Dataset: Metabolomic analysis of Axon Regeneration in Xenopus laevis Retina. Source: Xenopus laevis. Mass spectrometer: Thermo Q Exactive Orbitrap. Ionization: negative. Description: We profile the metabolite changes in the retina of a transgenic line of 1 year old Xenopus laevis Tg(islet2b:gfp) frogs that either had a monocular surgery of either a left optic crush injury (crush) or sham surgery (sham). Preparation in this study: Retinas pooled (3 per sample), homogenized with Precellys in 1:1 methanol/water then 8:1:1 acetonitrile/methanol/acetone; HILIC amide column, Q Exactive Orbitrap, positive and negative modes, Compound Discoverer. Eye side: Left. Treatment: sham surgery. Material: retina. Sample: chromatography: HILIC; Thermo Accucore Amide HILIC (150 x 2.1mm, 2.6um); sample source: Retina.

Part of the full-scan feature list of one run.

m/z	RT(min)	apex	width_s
342.8240	1.32	1.6e3	13
124.9539	1.32	1.6e3	21
145.8612	1.32	1.4e3	13
212.8842	1.34	3.0e4	9
193.8150	1.34	2.9e4	4
207.9182	1.34	2.1e4	5
141.8671	1.34	2.1e4	5
186.8970	1.34	1.8e4	8
157.8703	1.34	1.6e4	10
255.8221	1.34	1.4e4	12
224.9085	1.34	1.2e4	5
196.8108	1.34	1.2e4	15
161.8749	1.34	1.2e4	8
143.8641	1.34	1.1e4	5
213.8827	1.34	9.3e3	8
200.8049	1.34	7.4e3	25
168.8861	1.34	6.6e3	7
186.8635	1.34	5.6e3	8
119.9458	1.34	5.4e3	12
122.8929	1.34	4.3e3	5
124.9829	1.34	3.9e3	5
159.8859	1.34	3.8e3	9
175.9805	1.34	3.2e3	5
236.0047	1.34	2.9e3	9
188.8574	1.34	2.7e3	5
231.8103	1.34	2.2e3	8
213.9160	1.34	2.2e3	5
190.8544	1.34	2.0e3	9
87.7131	1.34	1.5e3	15
159.8778	1.35	1.8e4	9
170.8832	1.35	2.2e3	17
87.7157	1.37	1.8e3	14
124.8899	1.41	1.7e3	25
218.8809	1.48	2.0e3	6
222.8295	1.49	3.6e4	19
224.8266	1.49	3.4e4	22
193.8150	1.49	3.3e4	14
92.0058	1.49	2.6e4	4
82.9706	1.49	2.6e4	3
137.0081	1.49	2.2e4	6
248.9604	1.49	1.6e4	5
226.8237	1.49	1.2e4	7
316.9480	1.49	6.0e3	5
264.9345	1.49	5.5e3	9
249.8488	1.49	5.5e3	12
251.8459	1.49	3.9e3	9
215.8767	1.49	3.3e3	7
232.8585	1.49	3.1e3	4
243.7551	1.49	2.5e3	32
185.8650	1.51	3.5e4	6
218.0932	1.51	3.1e4	5
186.8970	1.51	2.1e4	3
138.8591	1.51	1.4e4	6
239.9034	1.51	1.3e4	14
93.0067	1.51	1.3e4	3
240.9019	1.51	1.2e4	6
139.0009	1.51	1.1e4	5
159.8685	1.51	1.1e4	4
235.9259	1.51	8.9e3	5
143.8641	1.51	8.9e3	6
245.8947	1.51	8.1e3	10
188.8941	1.51	7.8e3	5
422.2302	1.51	5.0e3	9
196.8923	1.51	4.9e3	6
195.9054	1.51	3.5e3	20
162.9390	1.51	3.2e3	7
220.8342	1.51	2.9e3	26
187.8729	1.51	2.7e3	7
234.8556	1.51	2.5e3	6
87.7128	1.51	1.4e3	23
197.8016	1.55	2.6e3	17
137.0081	1.58	2.6e4	3
129.9747	1.58	1.5e4	4
102.9555	1.58	8.1e3	5
197.9626	1.58	5.9e3	4
82.9528	1.58	5.2e3	4
160.0220	1.58	3.8e3	7
145.9487	1.58	2.5e3	8
198.8894	1.58	2.5e3	13
194.8551	1.58	2.2e3	28
228.8207	1.58	1.8e3	20
191.9292	1.58	1.4e3	12
196.8108	1.60	1.3e4	13
112.9868	1.60	6.2e3	4
118.0134	1.60	3.1e3	13
232.8585	1.60	2.5e3	12
343.8204	1.60	1.7e3	6
139.0009	1.65	1.6e4	8
173.0843	1.65	3.3e3	17
135.0748	1.65	3.2e3	8
253.8268	1.65	1.9e3	13
171.8303	1.65	1.8e3	35
520.9103	1.65	1.8e3	32
237.0885	1.65	1.5e3	13
114.0163	1.70	3.7e4	4
157.8715	1.70	3.6e4	7
180.8990	1.70	3.5e4	4
248.9604	1.70	3.3e4	4
421.2269	1.70	2.9e4	4
170.8701	1.70	2.8e4	7
159.8778	1.70	2.3e4	6
157.8702	1.70	2.3e4	6
189.9310	1.70	2.1e4	4
186.8970	1.70	2.0e4	5
207.9181	1.70	2.0e4	4
141.8671	1.70	2.0e4	6
146.9377	1.70	1.8e4	4
186.0014	1.70	1.7e4	6
159.8685	1.70	1.3e4	6
143.8641	1.70	1.3e4	6
235.9259	1.70	1.2e4	4
259.8163	1.70	1.2e4	4
178.8148	1.70	9.9e3	4
119.9459	1.70	9.5e3	4
264.9346	1.70	9.4e3	4
384.9356	1.70	8.2e3	4
231.9315	1.70	8.0e3	4
232.7636	1.70	7.7e3	4
196.9464	1.70	7.7e3	6
186.8635	1.70	7.2e3	4
136.9088	1.70	7.0e3	4
372.1302	1.70	6.9e3	4
258.9159	1.70	6.7e3	5
325.1844	1.70	6.5e3	5
210.8669	1.70	6.5e3	6
126.8799	1.70	6.5e3	4
110.9746	1.70	6.3e3	6
192.9283	1.70	5.9e3	4
277.1307	1.70	5.9e3	4
332.9221	1.70	5.7e3	5
248.8870	1.70	5.4e3	5
336.8590	1.70	5.3e3	5
188.8941	1.70	5.3e3	7
389.1205	1.70	5.3e3	15
195.8054	1.70	4.8e3	12
189.8646	1.70	4.6e3	6
263.1152	1.70	4.4e3	7
170.9435	1.70	4.3e3	17
111.0188	1.70	4.2e3	4
236.0805	1.70	4.0e3	10
378.1504	1.70	4.0e3	9
133.9907	1.70	3.9e3	6
253.7726	1.70	3.4e3	17
153.8991	1.70	3.3e3	34
145.9488	1.70	3.1e3	7
255.7703	1.70	2.8e3	9
130.9566	1.70	2.7e3	12
265.8774	1.70	2.5e3	18
121.9429	1.70	2.4e3	9
211.9155	1.70	2.3e3	13
174.0940	1.70	2.2e3	8
213.9162	1.70	2.1e3	8
242.8960	1.70	2.0e3	8
498.7841	1.70	1.9e3	12
118.0035	1.70	1.8e3	6
232.1090	1.70	1.8e3	8
316.8012	1.70	1.7e3	18
166.0037	1.70	1.7e3	9
209.9185	1.70	1.5e3	7
87.7094	1.70	1.5e3	41
178.9035	1.70	1.4e3	24
82.9706	1.72	3.1e4	4
169.8327	1.72	5.0e3	39
80.9732	1.72	3.5e3	15
173.8282	1.72	1.9e3	9
352.8534	1.72	1.7e3	21
181.8600	1.72	1.7e3	5
180.9723	1.79	3.0e4	4
137.0081	1.79	2.6e4	3
129.9747	1.79	1.5e4	3
68.9944	1.79	1.3e4	6
372.1301	1.79	5.2e3	4
328.1281	1.79	4.6e3	4
195.8054	1.79	3.1e3	7
368.1215	1.79	1.9e3	12
250.1116	1.83	1.7e3	15
179.8617	1.86	3.3e3	16
234.8555	1.86	1.5e3	9
221.8002	1.88	4.0e4	6
157.8715	1.88	3.7e4	7
223.7984	1.88	3.4e4	8
257.8192	1.88	3.1e4	7
138.8591	1.88	2.6e4	8
157.8702	1.88	2.3e4	7
198.8079	1.88	2.2e4	42
158.8458	1.88	2.2e4	13
139.0009	1.88	2.0e4	12
186.0013	1.88	2.0e4	6
141.8671	1.88	1.5e4	6
146.9376	1.88	1.4e4	6
159.8685	1.88	1.3e4	5
207.9182	1.88	1.3e4	6
212.8842	1.88	1.2e4	6
161.8748	1.88	1.1e4	4
218.8168	1.88	1.1e4	18
146.9650	1.88	1.0e4	4
136.9088	1.88	7.8e3	5
215.8800	1.88	6.0e3	6
372.1302	1.88	5.8e3	7
126.8799	1.88	5.7e3	7
